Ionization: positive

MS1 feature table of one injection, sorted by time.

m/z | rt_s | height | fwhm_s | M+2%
464.097 | 51 | 7.2e3 | 3 | -
200.128 | 51 | 3.7e3 | 4 | -
118.065 | 51 | 6.9e3 | 4 | -
95.049 | 52 | 2.5e4 | 5 | -
91.054 | 52 | 2.2e4 | 4 | -
266.033 | 52 | 2.1e4 | 4 | -
121.064 | 52 | 6.3e3 | 4 | -
220.026 | 52 | 3.8e3 | 5 | -
317.998 | 52 | 6.0e3 | 4 | -
268.060 | 53 | 4.4e3 | 1 | -
202.038 | 54 | 5.3e3 | 3 | -
189.521 | 54 | 3.3e3 | 5 | -
203.027 | 54 | 6.2e3 | 2 | -
344.056 | 54 | 5.3e3 | 6 | -
360.025 | 54 | 3.6e3 | 5 | -
247.048 | 55 | 9.7e3 | 3 | -
322.076 | 55 | 5.2e3 | 5 | -
204.980 | 55 | 4.1e3 | 3 | -
205.995 | 55 | 3.7e3 | 4 | -
180.516 | 55 | 3.3e3 | 5 | -
132.102 | 55 | 1.6e4 | 3 | -
173.030 | 55 | 1.0e4 | 3 | -
86.096 | 55 | 1.3e4 | 3 | -
272.960 | 55 | 6.3e3 | 3 | -
331.002 | 55 | 3.6e3 | 3 | -
236.073 | 57 | 1.4e4 | 3 | -
195.966 | 57 | 5.3e3 | 34 | -
156.043 | 57 | 4.7e3 | 4 | -
118.122 | 57 | 4.4e3 | 5 | -
257.979 | 58 | 3.5e3 | 21 | -
233.115 | 58 | 6.0e3 | 2 | -
176.037 | 58 | 4.4e3 | 4 | -
174.148 | 59 | 5.8e3 | 8 | -
486.116 | 59 | 3.3e3 | 3 | -
268.020 | 60 | 3.2e3 | 4 | -
86.096 | 60 | 2.0e4 | 3 | -
301.145 | 60 | 7.0e3 | 2 | -
234.065 | 60 | 6.3e3 | 2 | -
399.109 | 60 | 4.2e3 | 3 | -
470.186 | 60 | 3.5e3 | 2 | -
